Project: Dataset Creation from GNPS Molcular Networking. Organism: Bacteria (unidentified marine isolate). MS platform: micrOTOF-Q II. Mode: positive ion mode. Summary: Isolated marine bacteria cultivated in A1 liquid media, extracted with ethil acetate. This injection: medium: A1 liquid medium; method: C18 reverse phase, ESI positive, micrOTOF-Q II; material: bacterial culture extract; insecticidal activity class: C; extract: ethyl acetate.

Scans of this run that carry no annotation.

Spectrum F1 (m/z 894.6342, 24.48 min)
879.8212 -- 27
843.3959 -- 49
816.5441 -- 36
749.3236 -- 33
736.7979 -- 25
716.3281 -- 31
684.8729 -- 33
663.3168 -- 43
637.2152 -- 29
603.0710 -- 27
598.3845 -- 26
558.9044 -- 33
534.3217 -- 32
506.1733 -- 27
488.3941 -- 46
481.2723 -- 28
472.3438 -- 33
466.3346 -- 29
452.4178 -- 37
450.3643 -- 32
434.3172 -- 30
421.3569 -- 24
413.1922 -- 34
392.1811 -- 33
389.2151 -- 34
383.2264 -- 24
360.1654 -- 24
357.2360 -- 25
356.1959 -- 25
343.1060 -- 75
309.1268 -- 100
275.0903 -- 31
132.0871 -- 53
111.1141 -- 46
104.0097 -- 31
101.0620 -- 29

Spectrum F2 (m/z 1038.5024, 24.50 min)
1038.5161 -- 100
1026.2506 -- 9
1022.4776 -- 11
1021.4616 -- 18
767.3319 -- 12
745.3882 -- 8
741.5329 -- 8
707.2881 -- 8
691.3336 -- 9
677.3560 -- 9
664.1754 -- 11
659.3005 -- 8
603.2847 -- 13
582.2121 -- 8
573.2933 -- 21
563.2149 -- 8
535.2257 -- 11
527.2407 -- 10
521.1675 -- 8
510.2203 -- 8
483.3203 -- 8
453.1564 -- 16
425.2449 -- 11
410.1045 -- 8
391.1906 -- 9
389.2157 -- 9
367.1310 -- 8
359.1182 -- 10
356.1329 -- 8
355.1278 -- 8
343.1343 -- 27
296.0782 -- 9
270.0432 -- 11
155.0804 -- 17
152.0995 -- 8
125.0935 -- 13

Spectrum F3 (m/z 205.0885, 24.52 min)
135.1074 -- 23
120.0557 -- 29
105.0674 -- 100
103.0777 -- 5
91.0550 -- 31

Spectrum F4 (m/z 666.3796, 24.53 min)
666.3771 -- 100
664.4816 -- 5
663.2844 -- 4
649.4062 -- 4
648.3775 -- 5
647.4492 -- 2
545.3796 -- 3
531.3569 -- 3
455.3114 -- 2
441.2995 -- 2
413.1573 -- 2
401.2213 -- 3
352.1008 -- 3
344.1364 -- 2
343.1417 -- 3
342.2427 -- 4
337.1982 -- 2
335.1749 -- 3
322.1529 -- 3
321.2252 -- 3
321.1453 -- 2
316.1720 -- 3
309.2515 -- 3
294.1013 -- 3
293.1013 -- 14
292.0960 -- 77
276.1859 -- 3
275.0986 -- 4
274.0867 -- 7
268.1647 -- 4
256.2292 -- 2
248.1107 -- 3
146.0542 -- 3
115.0709 -- 5
107.0824 -- 5
105.0661 -- 2

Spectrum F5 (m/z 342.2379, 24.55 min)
340.3789 -- 51
340.2702 -- 48
325.2759 -- 38
324.3627 -- 75
323.2547 -- 69
311.1589 -- 30
307.7610 -- 27
301.2762 -- 32
301.0800 -- 45
300.1284 -- 32
296.2279 -- 100
295.2301 -- 43
294.7590 -- 31
293.2010 -- 48
291.1992 -- 52
289.2182 -- 45
288.0629 -- 32
283.2679 -- 56
277.2277 -- 34
267.9536 -- 36
266.2528 -- 40
263.0937 -- 19
259.1488 -- 19
161.0759 -- 65
158.0551 -- 14
143.0802 -- 39
142.0631 -- 38
135.0962 -- 55
126.0535 -- 56
119.0446 -- 56
114.9428 -- 27
114.0512 -- 48
111.1229 -- 56
107.0776 -- 69
95.0846 -- 95

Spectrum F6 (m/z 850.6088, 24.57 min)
836.5258 -- 21
835.6293 -- 38
834.5787 -- 83
809.6328 -- 23
681.3930 -- 22
567.1307 -- 25
563.2414 -- 27
558.3488 -- 100
552.0827 -- 21
546.3531 -- 23
536.3490 -- 46
518.2581 -- 28
513.2067 -- 20
488.2408 -- 27
463.4331 -- 30
457.3040 -- 21
455.3025 -- 22
442.3021 -- 19
421.2722 -- 22
415.2240 -- 21
413.3133 -- 20
394.3244 -- 21
387.7864 -- 39
361.0927 -- 21
353.2975 -- 25
349.1272 -- 21
343.1253 -- 53
339.2863 -- 27
311.3276 -- 20
290.1849 -- 19
287.3022 -- 24
279.2253 -- 23
269.1501 -- 34
130.0458 -- 28
123.1178 -- 30
114.0906 -- 37

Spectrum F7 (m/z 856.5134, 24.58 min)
560.3569 -- 16
559.3567 -- 100
558.3495 -- 70
501.2896 -- 10
500.2899 -- 31
499.2744 -- 37
353.2904 -- 5
293.7043 -- 2
105.1079 -- 5
104.1093 -- 15

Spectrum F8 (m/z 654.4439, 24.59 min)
654.4386 -- 33
652.4127 -- 11
651.2970 -- 9
645.9047 -- 7
640.3982 -- 11
639.4099 -- 19
638.4007 -- 44
637.4206 -- 100
621.4022 -- 9
620.3566 -- 8
619.2827 -- 11
618.2994 -- 17
608.4664 -- 8
602.2589 -- 13
601.2776 -- 20
600.2704 -- 41
593.3775 -- 8
559.3542 -- 10
558.3614 -- 9
536.3787 -- 7
531.3432 -- 13
519.1780 -- 11
425.2923 -- 9
363.2341 -- 7
359.0993 -- 8
343.1388 -- 23
342.2121 -- 10
323.1790 -- 11
323.0238 -- 11
322.1501 -- 15
321.1524 -- 42
302.1056 -- 8
284.1531 -- 8
267.9988 -- 8
130.0352 -- 8
104.1015 -- 27

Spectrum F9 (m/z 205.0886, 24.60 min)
149.0205 -- 9
148.1395 -- 35
147.1140 -- 51
133.0945 -- 11
119.0563 -- 49
109.0968 -- 50
105.0776 -- 100
105.0269 -- 33
104.0579 -- 36
98.0869 -- 23
96.0828 -- 42
95.0805 -- 33
92.0611 -- 49

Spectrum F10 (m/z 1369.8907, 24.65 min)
1074.7291 -- 3
1073.7449 -- 11
1072.7355 -- 32
1071.7321 -- 52
639.4613 -- 3
558.3506 -- 3
538.3750 -- 7
537.3721 -- 27
536.3691 -- 100
518.3618 -- 4
104.1061 -- 8

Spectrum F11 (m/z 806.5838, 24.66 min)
806.5821 -- 100
791.5676 -- 7
790.5580 -- 15
790.1368 -- 4
789.7396 -- 4
789.5613 -- 11
780.5543 -- 3
774.6594 -- 4
745.6522 -- 3
705.3719 -- 3
636.3632 -- 5
561.4025 -- 5
560.3829 -- 7
536.3932 -- 4
532.2452 -- 5
500.3254 -- 4
451.3727 -- 4
448.1108 -- 3
447.3130 -- 4
428.3551 -- 3
418.1297 -- 3
416.0174 -- 3
397.2340 -- 4
397.1344 -- 3
369.0020 -- 4
355.3091 -- 3
354.2584 -- 6
353.2138 -- 5
343.2079 -- 6
327.1448 -- 4
308.1984 -- 3
287.2547 -- 6
260.1845 -- 4
147.1239 -- 4
133.0777 -- 4
99.0442 -- 3

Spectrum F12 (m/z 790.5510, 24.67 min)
790.5456 -- 100
777.3743 -- 2
775.4965 -- 5
774.5308 -- 27
773.7848 -- 3
773.5262 -- 12
756.5820 -- 2
690.0627 -- 3
643.1665 -- 3
642.1976 -- 3
618.3325 -- 3
616.3049 -- 4
609.2388 -- 3
549.2425 -- 3
546.2283 -- 3
543.3399 -- 3
483.2928 -- 3
464.3624 -- 2
451.2995 -- 3
448.2023 -- 3
441.2809 -- 3
432.2276 -- 2
432.1413 -- 3
431.4230 -- 3
431.2645 -- 4
384.2633 -- 3
380.2160 -- 3
377.1109 -- 2
373.1957 -- 3
359.2861 -- 5
355.1440 -- 3
299.1408 -- 2
228.2293 -- 3
134.8300 -- 5
107.0804 -- 3
104.0994 -- 3

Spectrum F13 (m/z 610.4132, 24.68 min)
608.4105 -- 28
607.4131 -- 27
594.3841 -- 61
593.3935 -- 100
589.3904 -- 12
568.3170 -- 11
549.3713 -- 18
488.3147 -- 10
485.3673 -- 11
467.3677 -- 10
440.2174 -- 10
432.1861 -- 10
420.2052 -- 15
388.1065 -- 12
369.2466 -- 10
367.2344 -- 11
353.2099 -- 10
337.3349 -- 9
325.2592 -- 10
320.2231 -- 9
319.9464 -- 10
316.1117 -- 10
310.1521 -- 11
309.2638 -- 17
304.2384 -- 13
297.0706 -- 11
294.2560 -- 12
283.1836 -- 11
282.2323 -- 13
269.1055 -- 10
227.1930 -- 14
133.0793 -- 18
129.0849 -- 17
121.0528 -- 11
109.0991 -- 29
91.0584 -- 12

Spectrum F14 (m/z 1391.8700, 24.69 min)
1391.8672 -- 11
1095.7086 -- 3
1094.7246 -- 14
1093.7102 -- 18
1071.7435 -- 2
639.4758 -- 3
574.3306 -- 2
561.3557 -- 2
560.3640 -- 6
559.3546 -- 34
558.3506 -- 100
537.3781 -- 15
536.3690 -- 40
500.2851 -- 2
499.2752 -- 11
105.1044 -- 4
104.1050 -- 26

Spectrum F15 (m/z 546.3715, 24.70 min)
544.4030 -- 79
543.3226 -- 38
528.1818 -- 35
527.4158 -- 69
526.3771 -- 54
514.2010 -- 37
509.2818 -- 32
507.2405 -- 31
491.2808 -- 35
485.2827 -- 38
432.2849 -- 37
399.2844 -- 52
387.3298 -- 37
387.1517 -- 38
364.1606 -- 37
351.1181 -- 34
336.2526 -- 42
335.2453 -- 35
317.2367 -- 32
306.1154 -- 32
303.1103 -- 35
292.1838 -- 38
292.0997 -- 31
291.2339 -- 100
287.2043 -- 31
282.2017 -- 50
274.0807 -- 45
273.1617 -- 71
271.1377 -- 35
262.1484 -- 40
259.1543 -- 47
147.0731 -- 31
130.0651 -- 43
119.0887 -- 31
118.0706 -- 33
107.0540 -- 37

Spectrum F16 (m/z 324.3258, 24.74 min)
324.3233 -- 100
322.0722 -- 15
311.3809 -- 2
309.2007 -- 17
308.9805 -- 5
308.2661 -- 12
307.6851 -- 4
307.0936 -- 9
305.2652 -- 11
293.0896 -- 15
291.1612 -- 14
289.2342 -- 11
284.2726 -- 17
282.1788 -- 16
281.1631 -- 5
255.1648 -- 10
161.9539 -- 19
144.0899 -- 15
143.0757 -- 11
125.0849 -- 19
115.0574 -- 14
105.0615 -- 15
97.0967 -- 8
95.0311 -- 20

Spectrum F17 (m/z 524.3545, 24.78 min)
522.3867 -- 28
505.4109 -- 9
505.2010 -- 7
471.3213 -- 11
441.2828 -- 8
422.2397 -- 12
397.2412 -- 14
385.1599 -- 15
379.2795 -- 7
378.2180 -- 7
361.2703 -- 9
353.3128 -- 7
353.1974 -- 13
335.2571 -- 10
325.2032 -- 7
319.6578 -- 7
305.1393 -- 10
294.1388 -- 7
292.2455 -- 17
291.2354 -- 35
289.0909 -- 7
278.0835 -- 12
268.0942 -- 8
266.1036 -- 10
265.0995 -- 20
184.0667 -- 9
176.0850 -- 7
121.0840 -- 10
119.0431 -- 43
109.0964 -- 7
107.0474 -- 7
106.0712 -- 16
105.0678 -- 100
103.0447 -- 10
96.0424 -- 12
91.0481 -- 9

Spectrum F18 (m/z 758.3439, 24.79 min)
756.6265 -- 15
756.4548 -- 15
755.6052 -- 31
755.3876 -- 20
745.5148 -- 100
722.4656 -- 12
720.6622 -- 12
704.4335 -- 10
625.2287 -- 16
591.3992 -- 11
539.2152 -- 11
533.2250 -- 12
530.3809 -- 12
517.2464 -- 14
499.2122 -- 13
484.3577 -- 11
479.1917 -- 12
461.2309 -- 19
458.3318 -- 47
457.3472 -- 29
453.1782 -- 23
449.2046 -- 11
432.2231 -- 11
413.1722 -- 23
397.2297 -- 12
347.1859 -- 12
345.1727 -- 24
327.1396 -- 22
319.2180 -- 12
289.0955 -- 13
287.2470 -- 23
285.7176 -- 10
281.0956 -- 27
195.0511 -- 11
155.0717 -- 29
143.1332 -- 13

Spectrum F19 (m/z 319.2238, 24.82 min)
319.2265 -- 100
317.1530 -- 5
316.7880 -- 2
303.2397 -- 9
301.2138 -- 4
300.0629 -- 7
299.1967 -- 4
293.1249 -- 7
289.1784 -- 15
285.1869 -- 8
281.1681 -- 6
280.1510 -- 2
279.1023 -- 17
261.1408 -- 8
224.7901 -- 1
177.0932 -- 6
120.0793 -- 4
115.0384 -- 5
109.0152 -- 2
107.0884 -- 7
103.0610 -- 8
102.1089 -- 10
99.0704 -- 8

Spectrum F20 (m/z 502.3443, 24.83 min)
500.3990 -- 93
463.0682 -- 29
429.6967 -- 22
423.3066 -- 30
422.2690 -- 29
420.3893 -- 22
412.1909 -- 25
408.2161 -- 21
397.2440 -- 33
388.1531 -- 21
385.1455 -- 26
384.1504 -- 71
373.1210 -- 20
364.4380 -- 26
353.2228 -- 24
341.2003 -- 26
334.1416 -- 20
333.2362 -- 30
327.1926 -- 32
318.0874 -- 22
315.1857 -- 46
314.1677 -- 21
313.1254 -- 26
309.1863 -- 42
300.1223 -- 27
292.2318 -- 43
291.2243 -- 100
273.2192 -- 24
165.1038 -- 24
133.0787 -- 24
130.0589 -- 21
121.0596 -- 62
119.0890 -- 51
108.1031 -- 26
105.0953 -- 25
91.0549 -- 29

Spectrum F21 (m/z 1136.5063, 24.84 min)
1136.5106 -- 100
1119.5127 -- 3
1055.4376 -- 3
969.3956 -- 3
884.5234 -- 2
884.3616 -- 2
883.3592 -- 3
806.4504 -- 2
797.3243 -- 4
711.2816 -- 6
689.3096 -- 1
671.2914 -- 2
663.2611 -- 2
645.3818 -- 2
625.2528 -- 5
603.2615 -- 1
578.2978 -- 2
558.3557 -- 1
544.3727 -- 2
541.3198 -- 2
539.2068 -- 4
537.3559 -- 2
536.3746 -- 4
521.1554 -- 2
517.2285 -- 3
453.1951 -- 3
449.3631 -- 2
431.1871 -- 4
413.1949 -- 2
384.1467 -- 2
379.1208 -- 1
345.1641 -- 5
343.1307 -- 3
327.1380 -- 7
259.1024 -- 2
155.0690 -- 12

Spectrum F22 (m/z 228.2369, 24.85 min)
228.2343 -- 100
200.0354 -- 26
116.9662 -- 29
116.1007 -- 28
97.0614 -- 33

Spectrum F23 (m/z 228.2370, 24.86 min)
128.1329 -- 69
120.0541 -- 78
118.9617 -- 100
116.1012 -- 84
97.1077 -- 16
95.0760 -- 75

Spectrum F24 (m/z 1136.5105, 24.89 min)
1136.5074 -- 100
1133.7025 -- 4
1056.4398 -- 4
969.3749 -- 6
898.1910 -- 4
839.3743 -- 4
797.3171 -- 6
783.3078 -- 4
716.5748 -- 4
714.2739 -- 4
711.2800 -- 7
698.2717 -- 4
663.2640 -- 9
641.1890 -- 4
625.2919 -- 8
598.2922 -- 4
558.3502 -- 6
549.3177 -- 5
540.2861 -- 3
539.2039 -- 12
537.4061 -- 4
536.3770 -- 7
526.3972 -- 6
519.2860 -- 4
504.1449 -- 4
453.1688 -- 6
449.3638 -- 3
385.1531 -- 4
367.1310 -- 8
345.1475 -- 5
343.1303 -- 20
329.0764 -- 4
327.1169 -- 5
283.2691 -- 3
155.0703 -- 30
104.1093 -- 4

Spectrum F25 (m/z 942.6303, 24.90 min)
920.2781 -- 26
898.5647 -- 27
791.3692 -- 26
766.1289 -- 34
696.3691 -- 29
681.4150 -- 34
663.4025 -- 29
650.1884 -- 31
649.3684 -- 27
646.4056 -- 47
636.1514 -- 48
633.3412 -- 30
619.3293 -- 27
556.2518 -- 27
538.3478 -- 41
535.3258 -- 33
527.1785 -- 30
505.3668 -- 37
469.1014 -- 26
449.2635 -- 26
385.1799 -- 72
374.0700 -- 31
368.2153 -- 30
368.1271 -- 35
355.1296 -- 30
343.1294 -- 41
342.8358 -- 26
323.0727 -- 28
318.1946 -- 31
317.2120 -- 35
316.1925 -- 100
315.1485 -- 40
301.1348 -- 30
285.0265 -- 33
269.1532 -- 31
101.0554 -- 30

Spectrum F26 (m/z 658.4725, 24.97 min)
658.4717 -- 100
656.4897 -- 5
655.3495 -- 2
649.9478 -- 2
643.4590 -- 5
642.4426 -- 21
641.4446 -- 87
635.2784 -- 2
597.4229 -- 4
465.3500 -- 3
459.3016 -- 3
448.3298 -- 3
403.3173 -- 4
383.1941 -- 3
382.2056 -- 2
381.3252 -- 3
379.0822 -- 2
359.2767 -- 17
359.0954 -- 3
353.2082 -- 5
345.1162 -- 5
344.1390 -- 4
343.1277 -- 29
341.2066 -- 3
322.1609 -- 2
321.1460 -- 8
315.2534 -- 4
310.2132 -- 3
309.1893 -- 5
301.1298 -- 3
271.2314 -- 9
227.2031 -- 7
133.0842 -- 3
123.1220 -- 4
109.1056 -- 2
95.0778 -- 3

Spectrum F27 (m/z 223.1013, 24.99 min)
210.8431 -- 44
149.0197 -- 100
125.0093 -- 36
91.0536 -- 28

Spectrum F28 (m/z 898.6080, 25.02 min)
884.5374 -- 65
883.5383 -- 85
865.4483 -- 58
732.2319 -- 60
731.1826 -- 45
675.3220 -- 48
624.2710 -- 42
623.3483 -- 63
621.3171 -- 52
612.1786 -- 60
602.2772 -- 53
580.2364 -- 62
569.4865 -- 47
561.3945 -- 47
530.9834 -- 53
528.2999 -- 60
511.1382 -- 72
479.1768 -- 67
468.1531 -- 50
463.2440 -- 43
455.2809 -- 55
384.2014 -- 65
361.1072 -- 60
359.2436 -- 50
344.1320 -- 97
343.1150 -- 100
327.2559 -- 55
319.2185 -- 70
317.0726 -- 77
302.1412 -- 65
292.2283 -- 68
282.0995 -- 40
271.1577 -- 72
262.1516 -- 63
121.0893 -- 52
108.0851 -- 63

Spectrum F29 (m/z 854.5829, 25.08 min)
854.5958 -- 19
839.5590 -- 9
838.5611 -- 28
837.5460 -- 8
806.4203 -- 6
797.4741 -- 5
680.4106 -- 5
644.4948 -- 7
628.4192 -- 5
560.3749 -- 9
559.3585 -- 19
558.3526 -- 100
500.6725 -- 5
500.2702 -- 5
499.2758 -- 34
481.1265 -- 5
465.3933 -- 6
460.2700 -- 5
441.2778 -- 8
438.5001 -- 5
426.3122 -- 5
424.3050 -- 5
413.2621 -- 6
369.0592 -- 5
335.2591 -- 6
317.2421 -- 5
298.1301 -- 5
293.1175 -- 7
291.2047 -- 5
147.0994 -- 7
133.0866 -- 5
122.0620 -- 5
121.0658 -- 6
120.0985 -- 5
107.0839 -- 6
104.1014 -- 19

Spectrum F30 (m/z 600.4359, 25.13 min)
600.4395 -- 52
598.4180 -- 11
584.4182 -- 13
583.4208 -- 30
568.3344 -- 5
564.4654 -- 5
527.4379 -- 5
523.5001 -- 5
470.0946 -- 5
435.3167 -- 7
429.2251 -- 14
415.2572 -- 9
383.2321 -- 5
373.2383 -- 6
367.1981 -- 5
343.1334 -- 10
336.3074 -- 6
333.1392 -- 5
323.1512 -- 6
320.2350 -- 14
319.3329 -- 6
319.2251 -- 28
316.1158 -- 7
311.0434 -- 5
302.1505 -- 20
301.1400 -- 100
296.1849 -- 7
288.2544 -- 5
287.2469 -- 10
285.1068 -- 5
283.1862 -- 5
265.1609 -- 7
190.0182 -- 5
120.0406 -- 5
103.0312 -- 15
93.0661 -- 5

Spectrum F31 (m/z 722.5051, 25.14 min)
722.4991 -- 100
708.4924 -- 1
707.4724 -- 3
706.4719 -- 12
705.4833 -- 18
689.3371 -- 2
661.4186 -- 2
617.4301 -- 2
579.3353 -- 3
576.2394 -- 1
573.1362 -- 1
501.1713 -- 1
477.4717 -- 2
476.4070 -- 9
447.2715 -- 4
427.2649 -- 2
426.1068 -- 3
423.2865 -- 2
397.2464 -- 2
337.3795 -- 1
317.2407 -- 1
309.1951 -- 5
301.1305 -- 2
292.2309 -- 3
291.2369 -- 3
285.2021 -- 1
265.1674 -- 2
254.0826 -- 3
147.0764 -- 4
135.1127 -- 2
133.0805 -- 2
130.0432 -- 2
123.1077 -- 2
122.0636 -- 2
121.0653 -- 2
118.0731 -- 1

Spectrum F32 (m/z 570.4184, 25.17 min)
570.4177 -- 67
568.4483 -- 30
556.4253 -- 4
555.4167 -- 5
554.3995 -- 36
553.3930 -- 100
538.3297 -- 4
537.3441 -- 4
527.2308 -- 4
465.3258 -- 4
403.2766 -- 6
396.2820 -- 5
385.2287 -- 4
371.2245 -- 8
368.3540 -- 12
360.2997 -- 4
359.2790 -- 42
315.2502 -- 7
311.2913 -- 8
301.1383 -- 20
293.2031 -- 5
283.1659 -- 8
280.2198 -- 4
279.1623 -- 25
271.2221 -- 12
265.1617 -- 4
227.2030 -- 17
149.0237 -- 60
133.0874 -- 12
124.1134 -- 4
123.1242 -- 7
121.0432 -- 8
109.1053 -- 11
102.0955 -- 7
97.1031 -- 4
95.0826 -- 21

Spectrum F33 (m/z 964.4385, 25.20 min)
964.4334 -- 100
950.4163 -- 22
861.6016 -- 19
797.3284 -- 29
755.1703 -- 21
729.4103 -- 18
690.2744 -- 24
672.3328 -- 21
671.4258 -- 24
668.3008 -- 23
641.3080 -- 26
625.2131 -- 38
603.2565 -- 21
587.2873 -- 23
585.2597 -- 29
526.3134 -- 24
517.2323 -- 27
502.4444 -- 18
469.2764 -- 19
454.8657 -- 22
453.1689 -- 23
432.2191 -- 29
425.1952 -- 18
414.1835 -- 26
413.1840 -- 19
408.2658 -- 20
394.1461 -- 22
351.2595 -- 19
346.1492 -- 32
343.1375 -- 43
335.2083 -- 24
277.1886 -- 19
161.1470 -- 22
155.0691 -- 57
130.0623 -- 18
100.0762 -- 22

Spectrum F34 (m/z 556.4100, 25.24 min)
554.5740 -- 26
554.4319 -- 100
553.3657 -- 7
540.4019 -- 10
539.4044 -- 28
537.3209 -- 9
523.3508 -- 13
513.3522 -- 11
513.1424 -- 7
511.3465 -- 12
502.2147 -- 7
487.3819 -- 10
414.3004 -- 8
385.2040 -- 24
371.2204 -- 15
341.3235 -- 16
341.1991 -- 7
340.3144 -- 57
339.1909 -- 23
320.1850 -- 7
309.1790 -- 7
301.1429 -- 23
289.1200 -- 7
287.2563 -- 10
284.2705 -- 11
283.2658 -- 12
283.1708 -- 11
281.1657 -- 8
280.1619 -- 8
261.0887 -- 9
127.1180 -- 10
123.1064 -- 9
115.0434 -- 7
103.0350 -- 41
102.0952 -- 9
95.0874 -- 8

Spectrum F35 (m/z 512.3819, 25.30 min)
510.2850 -- 100
509.4512 -- 17
496.3789 -- 54
495.3739 -- 81
494.3181 -- 12
479.3688 -- 12
479.2333 -- 14
478.3314 -- 13
477.2962 -- 15
440.2609 -- 13
437.3378 -- 21
427.2272 -- 12
423.2267 -- 12
422.2412 -- 44
412.3006 -- 16
408.1931 -- 19
395.1650 -- 13
386.1397 -- 19
369.3032 -- 24
358.1192 -- 14
342.1879 -- 11
341.1895 -- 38
322.1346 -- 12
317.1122 -- 12
308.1344 -- 11
298.1161 -- 15
297.1774 -- 12
295.1751 -- 51
288.2597 -- 20
287.2530 -- 19
137.0516 -- 11
128.0647 -- 35
110.0519 -- 14
109.1188 -- 12
103.0346 -- 77
95.0769 -- 13

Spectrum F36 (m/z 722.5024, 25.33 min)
722.5026 -- 100
720.4686 -- 1
707.4812 -- 5
706.4828 -- 11
705.4797 -- 28
617.4106 -- 1
579.3382 -- 2
511.3604 -- 1
476.4075 -- 3
429.3102 -- 1
427.2454 -- 3
425.3339 -- 1
425.2118 -- 1
424.3300 -- 1
408.3144 -- 2
407.3182 -- 3
390.2966 -- 2
389.3029 -- 12
373.2946 -- 2
372.2965 -- 4
371.2905 -- 15
369.3102 -- 1
335.2605 -- 3
327.1991 -- 1
321.2505 -- 1
319.2222 -- 2
316.1255 -- 1
309.1988 -- 3
291.2296 -- 5
289.2321 -- 1
279.1561 -- 1
275.2104 -- 1
247.2032 -- 1
133.0860 -- 2
121.0693 -- 1
119.0769 -- 1

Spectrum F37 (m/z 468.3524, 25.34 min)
466.6631 -- 9
466.3346 -- 16
466.1314 -- 10
452.3715 -- 9
451.3377 -- 51
450.3717 -- 9
431.1712 -- 7
430.2948 -- 8
429.3016 -- 24
425.3771 -- 11
407.3229 -- 10
406.3147 -- 8
385.1814 -- 7
375.2524 -- 10
373.3622 -- 7
345.2509 -- 8
345.1548 -- 8
341.2246 -- 7
334.2142 -- 7
330.2934 -- 8
297.1557 -- 18
296.1137 -- 7
294.1593 -- 7
287.2020 -- 8
283.1678 -- 20
269.1201 -- 13
268.1001 -- 8
267.0964 -- 9
264.1835 -- 7
176.8491 -- 7
133.0827 -- 15
121.0986 -- 21
107.0753 -- 9
104.0991 -- 10
103.0411 -- 100
99.1108 -- 13

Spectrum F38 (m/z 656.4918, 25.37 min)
656.4925 -- 100
654.5598 -- 3
654.2790 -- 2
641.4833 -- 3
640.4684 -- 9
639.4697 -- 24
638.4565 -- 2
523.3786 -- 2
510.0507 -- 2
498.3118 -- 1
476.3824 -- 2
447.3268 -- 2
425.3108 -- 4
412.3295 -- 2
407.2935 -- 2
389.2905 -- 3
384.1570 -- 4
378.2589 -- 2
362.1785 -- 2
359.1052 -- 5
356.1100 -- 2
343.1366 -- 15
332.2470 -- 2
331.2424 -- 9
322.1559 -- 2
321.1480 -- 7
316.1100 -- 4
291.2133 -- 7
273.2119 -- 4
175.1228 -- 2
157.1284 -- 7
130.0382 -- 12
117.0990 -- 2
115.0728 -- 4
99.0782 -- 7
97.0667 -- 2

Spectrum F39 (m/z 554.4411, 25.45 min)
554.4402 -- 100
552.4115 -- 3
551.4257 -- 2
539.4177 -- 5
537.3868 -- 1
451.3631 -- 1
426.1193 -- 2
422.4134 -- 1
398.1208 -- 1
381.1043 -- 1
371.2285 -- 2
366.3366 -- 1
355.0679 -- 1
343.1143 -- 1
342.3165 -- 2
341.3235 -- 11
340.3192 -- 40
339.9610 -- 1
301.2555 -- 1
300.2784 -- 2
284.2620 -- 2
283.2637 -- 16
272.1744 -- 1
255.2156 -- 1
123.1171 -- 3
120.0883 -- 1
115.0384 -- 2
109.1039 -- 1
108.0825 -- 1
103.0945 -- 1
102.0871 -- 16
95.0795 -- 1

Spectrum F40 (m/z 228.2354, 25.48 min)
126.0485 -- 12
116.1121 -- 18
112.0220 -- 11
103.1068 -- 10
103.0476 -- 15
102.0913 -- 100
100.0832 -- 15
97.1003 -- 16
